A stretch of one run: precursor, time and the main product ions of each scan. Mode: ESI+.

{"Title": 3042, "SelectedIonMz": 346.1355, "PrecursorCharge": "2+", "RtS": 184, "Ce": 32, "mz": [70.0291,84.0450,236.1384,272.5884,278.1581,314.1037,328.1026,336.1310,336.6311,337.1092,346.1335,351.1606,393.1891,669.2835], "intensity": [43,38,54,28,27,23,46,92,27,25,100,37,40,87]}

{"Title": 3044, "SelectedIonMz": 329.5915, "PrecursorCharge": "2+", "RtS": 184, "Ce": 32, "mz": [78.8180,84.0446,86.0972,98.9846,102.0551,110.0720,115.0871,159.0772,265.1312,293.1192,307.0918,311.1336,321.0924,653.5687], "intensity": [33,81,42,100,63,56,43,42,36,34,42,89,33,35]}

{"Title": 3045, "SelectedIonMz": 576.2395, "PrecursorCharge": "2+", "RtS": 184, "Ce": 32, "mz": [110.0714,111.0742,138.0673,164.1187,209.1397,237.1343,253.0923,452.6833,516.7137,517.2120,567.2336,567.7330,576.2424,915.3658], "intensity": [100,5,6,14,31,20,9,11,13,6,6,6,81,7]}

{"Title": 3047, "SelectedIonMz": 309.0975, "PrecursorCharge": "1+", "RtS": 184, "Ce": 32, "mz": [67.8824,84.0806,218.8712,273.0725,291.0857,291.1518,309.0975], "intensity": [1,1,1,1,7,1,100]}

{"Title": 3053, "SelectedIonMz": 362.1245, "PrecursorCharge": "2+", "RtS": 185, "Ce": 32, "mz": [70.0289,70.0656,84.0445,88.0390,110.0712,112.0877,272.5863,307.0948,314.1019,316.1375,328.1013,328.5998,337.1062,337.6070], "intensity": [44,21,43,28,52,17,23,21,30,27,100,28,86,38]}

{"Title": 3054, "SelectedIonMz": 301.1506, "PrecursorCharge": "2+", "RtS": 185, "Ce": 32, "mz": [70.0649,72.0808,84.0445,102.0550,112.0872,187.1077,239.1496,283.0486,285.0291,303.0579,303.1787,371.2051,387.2000,500.2534], "intensity": [22,27,73,100,22,76,16,43,17,16,17,21,54,17]}

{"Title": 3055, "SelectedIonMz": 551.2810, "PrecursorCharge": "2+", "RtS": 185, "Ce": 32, "mz": [110.0714,209.1030,235.1192,288.1449,398.7069,482.7518,483.2534,542.2764,542.7755,551.2809,659.3458,796.4058,867.4454,964.5062], "intensity": [100,9,43,32,11,27,11,59,32,92,10,16,17,9]}

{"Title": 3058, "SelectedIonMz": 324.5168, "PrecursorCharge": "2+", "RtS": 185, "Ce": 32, "mz": [70.0651,72.0808,84.0442,88.0392,102.0546,127.0872,130.0498,142.0865,148.0603,187.1081,188.1100,215.1006,433.2029,434.2056], "intensity": [16,27,14,17,13,16,11,14,11,100,10,9,77,10]}

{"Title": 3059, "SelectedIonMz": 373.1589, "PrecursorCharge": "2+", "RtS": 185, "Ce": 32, "mz": [70.0288,70.0652,84.0443,84.0809,102.0550,110.0713,116.0706,129.1021,182.0445,217.0820,245.0760,255.1087,501.2396,631.2355], "intensity": [33,100,30,15,38,17,62,17,14,52,20,14,45,14]}

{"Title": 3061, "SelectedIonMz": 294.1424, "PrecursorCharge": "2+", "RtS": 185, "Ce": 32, "mz": [84.0444,86.0967,99.0919,102.0549,127.0868,130.0499,161.0321,162.0354,210.1128,228.1246,230.1393,230.6192,258.1357,276.1452], "intensity": [27,17,18,20,40,15,19,27,18,16,30,15,29,100]}

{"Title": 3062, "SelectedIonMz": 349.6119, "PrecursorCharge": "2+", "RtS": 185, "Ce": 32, "mz": [74.0605,84.0450,84.0809,88.0395,102.0555,110.0715,120.0665,129.1017,136.0765,249.0997,276.5883,298.1113,299.1089,423.1280], "intensity": [23,61,24,32,49,100,25,22,33,25,31,52,80,26]}

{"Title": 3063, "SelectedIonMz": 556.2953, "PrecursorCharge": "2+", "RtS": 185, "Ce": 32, "mz": [84.0236,84.0808,86.0964,110.0726,114.8035,129.1018,133.2520,161.5627,226.1224,259.2764,439.5279,556.3011], "intensity": [9,54,12,46,8,46,9,7,11,8,9,100]}

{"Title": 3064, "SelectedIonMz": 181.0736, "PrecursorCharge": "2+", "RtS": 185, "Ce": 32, "mz": [84.9598,105.9352,119.0730,128.5525,135.0681,135.5697,149.9614], "intensity": [9,5,3,5,100,13,6]}

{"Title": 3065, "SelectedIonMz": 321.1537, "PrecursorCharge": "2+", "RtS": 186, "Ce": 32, "mz": [70.0652,84.0446,84.0811,88.0394,110.0717,113.0720,116.0704,226.6440,255.1102], "intensity": [100,17,10,9,19,18,48,9,14]}

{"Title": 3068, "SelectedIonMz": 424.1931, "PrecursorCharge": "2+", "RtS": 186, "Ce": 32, "mz": [72.0806,84.0443,84.0808,102.0552,110.0709,124.0397,129.1024,141.0658,159.0765,187.0715,240.1339,262.1398,546.2845,661.3078], "intensity": [32,32,23,35,16,20,71,70,100,73,17,30,17,38]}

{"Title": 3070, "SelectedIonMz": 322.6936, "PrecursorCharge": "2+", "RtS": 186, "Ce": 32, "mz": [84.0442,86.0964,110.0711,112.1120,115.0520,157.4147,217.6978,218.8688,222.1988,258.8642,276.2390,308.8978,313.1744,409.7289], "intensity": [55,43,37,35,29,34,33,100,39,62,33,77,41,31]}

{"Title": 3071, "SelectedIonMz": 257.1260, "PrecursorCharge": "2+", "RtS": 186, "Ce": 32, "mz": [108.0447,110.0709,125.0711,136.0755,199.0456,240.0865,242.9288], "intensity": [5,4,100,3,5,5,4]}

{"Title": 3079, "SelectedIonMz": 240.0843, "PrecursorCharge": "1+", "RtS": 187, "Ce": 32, "mz": [181.9187,194.0797,222.0746,226.0475], "intensity": [20,53,100,31]}

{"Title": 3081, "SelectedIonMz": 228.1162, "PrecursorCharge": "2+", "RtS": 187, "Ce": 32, "mz": [88.0395,99.0552,110.0714,124.0391,156.0770,183.9123,185.9278,196.9201,201.9230,203.9392,213.9218,229.9185,229.9995,269.1618], "intensity": [7,7,8,9,25,100,9,7,33,11,19,10,17,8]}

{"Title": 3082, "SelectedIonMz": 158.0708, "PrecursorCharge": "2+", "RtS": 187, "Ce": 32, "mz": [80.9453,82.9335,112.1128,115.9697,116.9663,118.9546,129.9855,130.9554,130.9819,133.9410,135.0681,144.0015,144.9977,159.9569], "intensity": [26,24,43,23,52,46,63,35,100,25,64,38,84,22]}

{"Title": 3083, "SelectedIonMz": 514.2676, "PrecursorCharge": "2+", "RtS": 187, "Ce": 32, "mz": [84.0443,84.0811,110.0717,112.0866,116.0708,129.1023,156.0769,217.3719,385.2202,389.1960,445.7397,446.2389,486.2694,514.2665], "intensity": [4,5,29,6,7,6,8,4,5,6,26,11,10,100]}

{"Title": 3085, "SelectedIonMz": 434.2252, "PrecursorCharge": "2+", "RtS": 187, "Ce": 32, "mz": [70.0658,72.0812,84.0452,110.0713,136.0876,166.0609,181.1088,192.0779,209.1038,217.0704,305.1657,398.7068,531.2836,659.3403], "intensity": [22,12,12,100,22,17,24,30,70,14,14,37,17,37]}

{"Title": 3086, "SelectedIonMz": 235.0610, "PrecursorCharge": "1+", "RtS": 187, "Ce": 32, "mz": [70.0651,72.9364,90.9473,102.0556,104.9628,130.9792,202.9716,220.9805,235.0604], "intensity": [4,7,6,3,7,3,3,6,100]}

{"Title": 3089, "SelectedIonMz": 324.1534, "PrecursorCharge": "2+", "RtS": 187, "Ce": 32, "mz": [70.0655,72.0808,84.0446,88.0395,102.0556,112.0876,127.0871,130.0504,142.0870,148.0609,157.1081,187.1075,415.1898,433.2029], "intensity": [11,26,12,17,14,12,17,15,14,12,9,100,13,56]}

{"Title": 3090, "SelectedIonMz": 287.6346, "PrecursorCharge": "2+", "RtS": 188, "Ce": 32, "mz": [70.0654,86.0965,110.0718,136.0759,152.5921,165.0555,170.0813,175.1187,182.0812,187.1062,222.6571,230.6359,257.1273,332.1752], "intensity": [73,36,48,100,35,25,28,42,24,25,20,83,58,25]}

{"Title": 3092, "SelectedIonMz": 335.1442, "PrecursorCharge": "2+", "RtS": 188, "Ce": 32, "mz": [70.0653,86.0965,110.0714,111.0745,112.0869,155.0926,175.1187,260.6180,278.1356,278.6365,288.2012,418.2063,531.2925,532.2810], "intensity": [7,5,100,5,5,6,9,6,29,7,7,10,13,5]}

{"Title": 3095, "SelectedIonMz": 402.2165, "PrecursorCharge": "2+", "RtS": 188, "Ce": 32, "mz": [72.0808,84.0445,84.0809,102.0550,117.1018,129.1022,130.0503,130.0856,147.0773,147.1124,258.1456,355.1620,402.2209,546.2884], "intensity": [100,55,27,37,14,35,36,15,21,19,30,22,16,14]}

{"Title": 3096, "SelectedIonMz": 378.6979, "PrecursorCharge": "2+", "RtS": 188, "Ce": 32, "mz": [72.0810,74.0602,84.0445,84.0808,86.0964,110.0715,129.1024,140.0710,156.0766,187.1430,203.1029,231.0961,378.6994,526.3018], "intensity": [53,34,27,30,17,100,43,12,57,15,29,13,44,15]}

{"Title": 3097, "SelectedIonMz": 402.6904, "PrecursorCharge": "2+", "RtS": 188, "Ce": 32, "mz": [72.0808,84.0446,84.0810,101.0706,102.0550,129.1022,130.0500,147.0770,147.1122,258.1456,259.0942,355.1632,402.6936,546.2873], "intensity": [100,61,29,17,50,46,48,21,26,35,18,24,16,24]}

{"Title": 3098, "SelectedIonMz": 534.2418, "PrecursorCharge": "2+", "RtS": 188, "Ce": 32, "mz": [84.0445,84.0808,101.0710,110.0714,129.1023,195.0769,213.0869,218.1500,225.0979,241.0820,369.1405,525.2371,525.7324,534.2416], "intensity": [38,34,19,45,55,9,8,12,6,15,8,7,9,100]}

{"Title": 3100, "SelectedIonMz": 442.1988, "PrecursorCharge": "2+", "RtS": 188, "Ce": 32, "mz": [84.0440,86.0965,101.0708,110.0713,129.0658,133.0613,156.0768,229.1190,244.0933,267.1097,385.6563,442.1991,527.2269,770.2975], "intensity": [10,100,9,26,6,14,34,6,15,10,8,33,13,15]}

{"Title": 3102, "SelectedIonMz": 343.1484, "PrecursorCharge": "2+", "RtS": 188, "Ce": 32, "mz": [60.0446,70.0652,84.0443,88.0392,110.0709,116.0700,205.0784,214.0829,269.6019,278.6069,325.1193,334.1244,420.2254,470.7500], "intensity": [30,100,30,30,38,56,20,44,17,14,15,21,14,19]}

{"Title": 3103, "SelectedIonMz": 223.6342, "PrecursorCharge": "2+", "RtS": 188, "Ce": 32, "mz": [56.2567,191.0027,207.0325,208.0330,209.0117,210.0127,226.0437,227.0216,228.0224], "intensity": [4,4,100,20,29,7,98,38,9]}

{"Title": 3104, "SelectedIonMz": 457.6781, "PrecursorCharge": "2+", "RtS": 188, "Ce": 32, "mz": [67.4055,72.0810,84.0804,110.0716,136.0870,187.1074,215.1050,253.0937,254.5985,282.8255,322.0102,700.2401,815.2701], "intensity": [12,100,12,54,12,22,25,13,11,12,13,25,16]}

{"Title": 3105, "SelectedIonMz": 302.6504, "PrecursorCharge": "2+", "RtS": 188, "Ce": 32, "mz": [54.5934,70.0653,72.0807,84.0444,100.0757,102.0554,110.0733,119.6205,121.4139,148.0622,156.0666,206.8000,284.0552,286.0310], "intensity": [36,45,100,94,52,51,91,42,43,47,49,43,93,54]}

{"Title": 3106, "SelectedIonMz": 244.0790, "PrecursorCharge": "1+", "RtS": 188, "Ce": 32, "mz": [55.9351,70.0654,110.0727,136.0770,181.9171,183.9121,185.9112,226.0709,229.9305,230.0043,244.0771], "intensity": [4,8,4,4,4,4,8,15,9,6,100]}

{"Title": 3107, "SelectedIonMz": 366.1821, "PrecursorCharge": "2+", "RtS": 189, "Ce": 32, "mz": [70.0656,71.0486,84.0448,84.0804,86.0959,110.0711,126.0549,129.1021,136.0758,138.0550,140.0682,168.0659,204.0861,391.1389], "intensity": [11,10,18,20,10,14,11,26,16,100,74,61,23,11]}

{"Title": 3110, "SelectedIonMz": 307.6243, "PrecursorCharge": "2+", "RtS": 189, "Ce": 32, "mz": [69.0701,84.0810,86.0964,110.0715,128.1076,226.1073,244.1185,253.0921,262.1280,271.1051,272.1128,290.1237,368.1169,501.1584], "intensity": [8,10,100,47,9,17,51,7,40,14,62,85,7,27]}

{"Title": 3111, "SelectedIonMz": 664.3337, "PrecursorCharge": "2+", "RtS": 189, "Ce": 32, "mz": [101.0708,110.0714,111.0749,129.1027,187.1448,195.0877,352.1986,557.2684,592.2859,592.6075,628.6484,628.9787,657.9865,887.9172], "intensity": [8,100,8,25,31,10,9,8,28,18,18,11,9,8]}

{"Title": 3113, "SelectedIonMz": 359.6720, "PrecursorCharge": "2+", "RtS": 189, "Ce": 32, "mz": [70.0650,72.0809,84.0444,84.0807,102.0556,110.0712,147.0757,185.0936,185.1294,260.1256,293.6511,302.6557,350.1983,350.6942], "intensity": [51,37,77,38,36,57,43,47,37,46,47,82,100,40]}

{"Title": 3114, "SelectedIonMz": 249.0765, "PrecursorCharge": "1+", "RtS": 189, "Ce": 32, "mz": [213.0548,231.0661,249.0766], "intensity": [1,4,100]}

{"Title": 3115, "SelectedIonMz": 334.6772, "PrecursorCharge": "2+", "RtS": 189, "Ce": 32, "mz": [70.0652,83.0604,110.0715,155.0934,175.1198,260.6179,278.1356,278.6369,288.2035,317.1595,334.6775,403.2309,418.2042,531.2896], "intensity": [5,4,100,6,8,6,33,6,5,7,62,5,9,14]}

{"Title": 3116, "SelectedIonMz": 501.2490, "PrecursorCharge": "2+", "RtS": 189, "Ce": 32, "mz": [84.0446,84.0808,102.0551,129.1023,130.0868,140.0705,147.1127,185.0932,204.1348,240.1392,315.1663,403.2285,501.2490,531.3190], "intensity": [8,20,16,29,6,7,6,4,10,4,5,7,100,4]}

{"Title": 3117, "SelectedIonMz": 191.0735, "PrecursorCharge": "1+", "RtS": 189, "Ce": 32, "mz": [71.0493,78.9847,96.9953,108.9955,111.0109,119.0161,123.0108,131.0162,133.0317,137.0265,144.9586,149.0267,159.0475,162.9688], "intensity": [100,20,80,25,54,11,13,71,60,43,21,52,47,22]}

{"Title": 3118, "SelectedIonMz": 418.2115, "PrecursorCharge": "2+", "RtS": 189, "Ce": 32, "mz": [60.0448,72.0811,76.0396,84.0446,84.0809,101.0712,129.1035,145.0614,163.0714,175.1190,380.6988,400.1968,574.2867,673.3578], "intensity": [53,44,8,9,37,8,11,8,100,21,14,8,8,16]}

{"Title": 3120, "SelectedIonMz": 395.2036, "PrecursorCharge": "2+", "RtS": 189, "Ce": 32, "mz": [84.0446,86.0962,101.0707,110.0715,129.1022,130.0500,147.0768,173.1286,284.1363,295.1462,320.1713,338.1835,395.2025,452.2240], "intensity": [15,8,8,100,10,13,18,22,13,21,9,13,22,18]}

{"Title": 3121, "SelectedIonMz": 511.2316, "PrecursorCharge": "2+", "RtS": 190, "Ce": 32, "mz": [86.0965,110.0717,112.0870,125.0713,143.0817,173.0922,175.1193,201.0876,432.7114,474.2316,474.7328,480.2321,489.2368,489.7379], "intensity": [4,8,5,6,6,10,13,4,5,32,12,4,100,38]}

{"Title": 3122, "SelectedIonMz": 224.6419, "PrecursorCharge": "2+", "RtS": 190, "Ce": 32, "mz": [60.0447,84.0809,129.1023,173.1291,207.0327,208.0335,209.0270,210.0108,227.0416,228.0221,229.0053], "intensity": [7,5,12,4,9,13,7,5,100,16,13]}

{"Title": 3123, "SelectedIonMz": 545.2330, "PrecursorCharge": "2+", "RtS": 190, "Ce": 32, "mz": [84.0447,84.0810,101.0710,110.0713,129.1029,241.0819,492.1706,500.7139,501.2149,509.7137,536.7269,545.2325], "intensity": [9,9,7,18,8,4,5,8,5,6,6,100]}

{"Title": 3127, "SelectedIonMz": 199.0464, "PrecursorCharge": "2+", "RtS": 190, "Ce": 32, "mz": [74.0965,100.0763,128.0463,144.9977,156.0405,156.0664,158.9795,166.9591,168.9742,170.9150,171.0878,183.9130,184.9695,188.9251], "intensity": [24,10,6,22,20,16,6,6,25,8,100,6,67,9]}

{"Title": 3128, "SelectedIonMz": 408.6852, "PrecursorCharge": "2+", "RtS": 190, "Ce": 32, "mz": [84.0444,84.0810,86.0964,88.0390,101.0712,110.0716,129.1029,130.0504,136.0760,147.0777,209.0901,258.1338,276.1446,386.6904], "intensity": [37,50,36,25,19,100,38,45,100,57,19,34,55,68]}

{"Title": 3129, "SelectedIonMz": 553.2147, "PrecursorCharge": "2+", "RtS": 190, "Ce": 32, "mz": [84.0450,84.0809,110.0718,113.9514,508.6751,689.6253,1062.4714], "intensity": [34,39,100,35,59,33,33]}

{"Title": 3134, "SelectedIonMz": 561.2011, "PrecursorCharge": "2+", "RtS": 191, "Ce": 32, "mz": [84.0808,110.0709,221.0984,342.4988,439.9855,552.7636], "intensity": [44,100,32,37,45,70]}

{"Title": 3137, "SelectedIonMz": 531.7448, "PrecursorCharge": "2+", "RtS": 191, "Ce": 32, "mz": [112.0870,115.0866,126.0551,129.0662,147.0765,153.0660,166.1138,171.0767,175.1192,230.6353,331.2193,522.7400,531.7449,572.2791], "intensity": [4,2,2,2,2,2,4,4,8,3,2,3,100,3]}

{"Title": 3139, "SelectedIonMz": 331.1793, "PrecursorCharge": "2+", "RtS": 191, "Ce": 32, "mz": [84.0446,84.0808,86.0965,129.1025,130.0496,143.1182,171.1129,216.1345,241.0811,258.1079,322.1755,345.1775,491.2453,492.2509], "intensity": [10,9,59,35,9,100,15,13,8,15,8,10,31,6]}

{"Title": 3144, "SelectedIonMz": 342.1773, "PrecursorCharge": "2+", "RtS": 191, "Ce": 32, "mz": [70.0655,84.0444,86.0966,102.0551,110.0713,132.1024,210.0629,253.6281,254.1271,267.6272,333.1722,333.6714,342.1778,397.1836], "intensity": [30,44,88,22,60,17,13,54,16,17,100,29,77,13]}

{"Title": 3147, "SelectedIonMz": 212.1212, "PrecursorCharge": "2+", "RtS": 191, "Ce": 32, "mz": [56.0501,70.0654,74.0602,84.0449,98.9759,120.0815,156.0804,175.1194,183.0689,184.0756,186.0931,190.0972,195.0771,322.1870], "intensity": [25,20,100,36,20,38,51,62,33,78,18,22,56,84]}

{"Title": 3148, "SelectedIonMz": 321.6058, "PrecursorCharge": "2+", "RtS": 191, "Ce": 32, "mz": [70.0654,84.0446,86.0965,102.0552,220.0721,226.0729,235.0785,249.0771,270.5959,299.0953,299.5978,313.0989,313.5950,321.6060], "intensity": [47,100,96,69,64,70,93,60,48,60,37,68,50,88]}

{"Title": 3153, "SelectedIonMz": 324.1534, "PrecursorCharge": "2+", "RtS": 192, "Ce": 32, "mz": [70.0652,72.0810,84.0446,88.0395,102.0546,112.0878,127.0863,130.0498,142.0862,148.0601,187.1080,215.1030,415.1911,433.2043], "intensity": [16,40,18,18,16,10,16,13,14,10,100,11,11,65]}

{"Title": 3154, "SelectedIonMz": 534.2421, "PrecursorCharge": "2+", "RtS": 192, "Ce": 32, "mz": [84.0448,84.0814,101.0699,110.0719,112.1105,120.0809,129.0672,129.1016,176.5085,240.1358,484.5981,534.2471,682.6926,707.3735], "intensity": [38,47,12,46,15,13,16,84,14,15,14,100,14,14]}

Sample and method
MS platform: Thermo Q Exactive HF-X Orbitrap
Sample: run type: pooled QC; chromatography: Reversed phase; Acquity UPLC HSS T3 C18 (100 x 2.1mm, 1.8um); material: Seminal plasma
Title: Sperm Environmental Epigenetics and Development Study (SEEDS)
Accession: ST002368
